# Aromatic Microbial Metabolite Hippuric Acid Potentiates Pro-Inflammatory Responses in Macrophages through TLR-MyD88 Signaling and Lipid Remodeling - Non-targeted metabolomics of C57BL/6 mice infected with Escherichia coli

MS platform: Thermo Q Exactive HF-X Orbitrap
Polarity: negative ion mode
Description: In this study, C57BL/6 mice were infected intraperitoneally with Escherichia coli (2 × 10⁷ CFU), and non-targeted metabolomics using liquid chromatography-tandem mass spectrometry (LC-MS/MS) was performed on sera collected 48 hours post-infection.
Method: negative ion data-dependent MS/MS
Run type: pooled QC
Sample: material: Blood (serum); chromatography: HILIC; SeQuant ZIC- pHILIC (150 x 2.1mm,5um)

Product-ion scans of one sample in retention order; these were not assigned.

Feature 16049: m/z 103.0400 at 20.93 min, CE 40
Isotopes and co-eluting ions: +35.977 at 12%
55.968 (962) / 85.215 (999) / 85.699 (967)

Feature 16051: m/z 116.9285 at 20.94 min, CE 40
51.929 (29) / 59.663 (31) / 96.473 (35) / 100.926 (999)

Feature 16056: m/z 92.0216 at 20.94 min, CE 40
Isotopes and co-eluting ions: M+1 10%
59.967 (80) / 60.967 (92) / 74.991 (301) / 75.990 (999) / 75.994 (190) / 92.021 (90)

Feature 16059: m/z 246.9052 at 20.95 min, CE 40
61.988 (70) / 66.023 (40) / 246.905 (999)

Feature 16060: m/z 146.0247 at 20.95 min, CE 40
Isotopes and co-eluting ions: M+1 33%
50.695 (147) / 84.614 (163) / 130.646 (176) / 146.024 (999)

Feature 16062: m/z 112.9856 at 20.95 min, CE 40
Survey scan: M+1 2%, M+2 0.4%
68.996 (999)

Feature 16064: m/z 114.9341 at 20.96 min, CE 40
52.039 (45) / 97.931 (264) / 114.934 (999)

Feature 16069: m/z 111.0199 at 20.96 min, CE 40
65.999 (677) / 70.903 (449) / 111.020 (999)

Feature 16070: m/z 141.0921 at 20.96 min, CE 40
52.974 (999) / 56.171 (660) / 85.449 (732) / 91.944 (744) / 100.392 (676) / 107.835 (748) / 113.803 (889) / 117.283 (738)

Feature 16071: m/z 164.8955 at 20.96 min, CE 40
74.991 (109) / 91.022 (40) / 93.001 (39) / 93.035 (24) / 121.030 (155) / 136.054 (29) / 147.893 (32) / 149.010 (999) / 150.033 (29) / 164.896 (591)

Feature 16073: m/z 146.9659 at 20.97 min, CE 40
56.355 (102) / 56.841 (80) / 58.033 (108) / 59.747 (90) / 61.988 (999) / 108.257 (91) / 131.793 (93)

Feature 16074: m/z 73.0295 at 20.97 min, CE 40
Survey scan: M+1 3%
73.029 (999)

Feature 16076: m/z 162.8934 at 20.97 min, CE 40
56.996 (29) / 61.988 (51) / 89.043 (17) / 116.921 (357) / 118.993 (11) / 119.049 (14) / 122.968 (22) / 133.066 (80) / 135.046 (12) / 145.890 (61) / 147.082 (26) / 162.894 (999)

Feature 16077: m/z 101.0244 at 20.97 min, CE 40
54.409 (999) / 57.019 (703) / 63.566 (711) / 86.425 (714) / 91.817 (723)

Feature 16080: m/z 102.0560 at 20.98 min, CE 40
61.988 (999) / 75.035 (484) / 102.056 (798)

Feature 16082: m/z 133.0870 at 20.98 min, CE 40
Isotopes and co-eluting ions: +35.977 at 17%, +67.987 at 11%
78.399 (772) / 78.945 (785) / 92.126 (823) / 95.208 (999) / 108.815 (816)

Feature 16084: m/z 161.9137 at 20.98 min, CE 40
115.921 (999) / 161.914 (174)

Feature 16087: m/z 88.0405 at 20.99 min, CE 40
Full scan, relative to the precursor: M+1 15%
88.041 (999) / 88.049 (856)

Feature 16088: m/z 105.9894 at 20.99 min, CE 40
55.078 (308) / 59.996 (881) / 78.959 (999) / 102.107 (265)

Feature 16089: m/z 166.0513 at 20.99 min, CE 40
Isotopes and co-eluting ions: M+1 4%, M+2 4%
68.996 (14) / 79.957 (572) / 80.965 (39) / 136.053 (29) / 150.009 (28) / 166.054 (999)

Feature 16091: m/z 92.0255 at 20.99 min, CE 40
59.967 (62) / 60.967 (82) / 74.991 (268) / 75.990 (999) / 75.994 (181) / 92.026 (67)

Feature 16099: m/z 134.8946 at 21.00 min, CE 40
93.034 (77) / 107.050 (84) / 129.876 (50) / 134.895 (999)

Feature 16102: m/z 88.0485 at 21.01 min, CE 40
50.248 (250) / 51.357 (285) / 53.517 (240) / 54.732 (238) / 70.905 (280) / 88.048 (999)

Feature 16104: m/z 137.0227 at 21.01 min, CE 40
55.290 (366) / 55.390 (323) / 66.372 (351) / 85.864 (322) / 89.714 (326) / 90.701 (383) / 93.844 (358) / 119.608 (352) / 137.023 (999)

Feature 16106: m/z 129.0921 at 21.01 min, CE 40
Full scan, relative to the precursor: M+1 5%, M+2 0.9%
54.183 (110) / 68.868 (94) / 75.902 (106) / 78.104 (96) / 105.307 (110) / 129.092 (999)

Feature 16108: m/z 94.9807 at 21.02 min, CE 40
51.907 (40) / 63.836 (32) / 76.717 (33) / 77.970 (999)

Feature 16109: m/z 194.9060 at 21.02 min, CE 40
107.014 (48) / 116.929 (44) / 117.928 (81) / 125.024 (52) / 128.840 (35) / 135.009 (301) / 153.020 (110) / 160.893 (55) / 177.895 (994) / 178.903 (140) / 181.002 (999)

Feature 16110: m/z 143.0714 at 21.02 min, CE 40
63.253 (991) / 93.359 (999) / 139.245 (895)

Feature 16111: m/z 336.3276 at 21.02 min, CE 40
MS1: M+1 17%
115.921 (88) / 139.145 (101) / 166.835 (80) / 274.882 (166) / 318.889 (132) / 336.328 (999)

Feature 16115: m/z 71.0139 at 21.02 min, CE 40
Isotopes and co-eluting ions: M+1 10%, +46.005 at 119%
67.341 (129) / 71.014 (999)

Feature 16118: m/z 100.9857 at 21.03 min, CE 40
52.375 (653) / 78.379 (999) / 98.779 (725)

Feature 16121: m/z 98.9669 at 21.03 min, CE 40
57.034 (999)

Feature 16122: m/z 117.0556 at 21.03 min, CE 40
99.926 (999)

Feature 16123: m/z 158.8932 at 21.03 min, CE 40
87.009 (31) / 92.996 (29) / 97.066 (42) / 113.097 (34) / 115.077 (47) / 141.890 (67) / 158.893 (999)

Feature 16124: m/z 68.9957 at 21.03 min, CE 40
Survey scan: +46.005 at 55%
58.461 (62) / 68.996 (999)

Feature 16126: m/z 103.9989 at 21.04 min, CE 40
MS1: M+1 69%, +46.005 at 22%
54.517 (801) / 75.039 (999) / 93.798 (956)

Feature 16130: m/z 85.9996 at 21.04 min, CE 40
50.420 (51) / 86.000 (999)

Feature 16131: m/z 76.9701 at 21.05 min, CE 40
59.967 (27) / 59.985 (14) / 61.964 (7) / 76.970 (999)

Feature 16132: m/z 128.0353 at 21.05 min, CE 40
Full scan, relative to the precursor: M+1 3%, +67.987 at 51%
66.190 (341) / 67.621 (331) / 85.068 (355) / 88.282 (317) / 102.664 (386) / 106.607 (335) / 124.854 (348) / 128.035 (999)

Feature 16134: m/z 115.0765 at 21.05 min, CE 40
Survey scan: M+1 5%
66.984 (69) / 80.490 (60) / 99.926 (999)

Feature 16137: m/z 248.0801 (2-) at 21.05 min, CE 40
61.227 (52) / 61.988 (340) / 71.354 (52) / 79.525 (49) / 79.682 (53) / 79.958 (49) / 142.731 (47) / 162.660 (55) / 176.994 (95) / 184.002 (732) / 184.506 (98) / 248.081 (999)

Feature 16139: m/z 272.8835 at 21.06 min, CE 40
61.988 (103) / 99.926 (25) / 116.929 (999) / 236.862 (29) / 254.873 (34) / 272.883 (341)

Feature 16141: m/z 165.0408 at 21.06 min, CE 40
74.991 (101) / 93.001 (38) / 121.029 (161) / 136.053 (29) / 147.893 (42) / 149.009 (999) / 150.032 (23) / 165.041 (174)

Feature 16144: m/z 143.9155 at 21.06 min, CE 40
53.737 (487) / 68.513 (524) / 75.721 (495) / 99.926 (999)

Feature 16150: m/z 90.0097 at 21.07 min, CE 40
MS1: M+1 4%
90.010 (999)

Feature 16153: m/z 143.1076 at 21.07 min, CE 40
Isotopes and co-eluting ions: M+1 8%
58.024 (504) / 83.889 (555) / 92.919 (570) / 99.926 (999) / 104.071 (473) / 139.056 (565)

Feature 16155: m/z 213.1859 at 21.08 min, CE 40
197.992 (999) / 213.186 (915)

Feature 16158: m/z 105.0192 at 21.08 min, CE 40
54.361 (887) / 59.014 (999) / 100.195 (797)

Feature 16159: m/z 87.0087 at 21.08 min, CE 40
63.780 (833) / 67.154 (812) / 74.497 (999)

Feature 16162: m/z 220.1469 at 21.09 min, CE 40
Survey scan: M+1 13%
55.036 (14) / 55.039 (12) / 55.044 (11) / 55.047 (8) / 148.053 (67) / 154.948 (8) / 177.129 (7) / 205.124 (285) / 205.145 (15) / 220.148 (999)

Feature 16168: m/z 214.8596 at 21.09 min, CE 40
74.077 (73) / 90.924 (126) / 114.934 (331) / 116.928 (299) / 197.857 (999) / 214.859 (672)

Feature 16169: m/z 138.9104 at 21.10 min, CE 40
56.954 (187) / 72.106 (157) / 109.025 (475) / 115.921 (999) / 138.911 (470)

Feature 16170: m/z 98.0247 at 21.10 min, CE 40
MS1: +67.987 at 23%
60.348 (81) / 77.365 (83) / 78.237 (94) / 81.064 (82) / 91.490 (103) / 98.025 (999)

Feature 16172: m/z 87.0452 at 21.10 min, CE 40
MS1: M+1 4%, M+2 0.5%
70.009 (32) / 87.045 (999)

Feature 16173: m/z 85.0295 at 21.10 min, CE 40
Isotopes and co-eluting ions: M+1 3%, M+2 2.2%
66.719 (182) / 77.128 (194) / 85.030 (999)

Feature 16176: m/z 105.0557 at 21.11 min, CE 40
59.014 (999)

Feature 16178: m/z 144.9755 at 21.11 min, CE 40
72.201 (999) / 77.236 (938) / 92.665 (932) / 113.873 (943)

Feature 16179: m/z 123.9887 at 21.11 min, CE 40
51.489 (780) / 63.621 (827) / 82.551 (999) / 83.940 (861) / 106.629 (951)

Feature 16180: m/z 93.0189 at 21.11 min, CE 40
65.040 (999) / 73.011 (405) / 74.991 (801) / 76.988 (518)

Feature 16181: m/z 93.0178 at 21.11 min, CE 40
65.040 (999) / 73.012 (273) / 74.991 (772) / 76.988 (427)

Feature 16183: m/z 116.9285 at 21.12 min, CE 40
58.434 (31) / 88.166 (33) / 100.926 (999)

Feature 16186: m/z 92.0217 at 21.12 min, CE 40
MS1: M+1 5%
59.967 (65) / 60.967 (73) / 74.991 (221) / 75.990 (999) / 75.994 (137) / 92.021 (117)

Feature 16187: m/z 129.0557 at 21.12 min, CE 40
64.823 (999) / 90.328 (868)
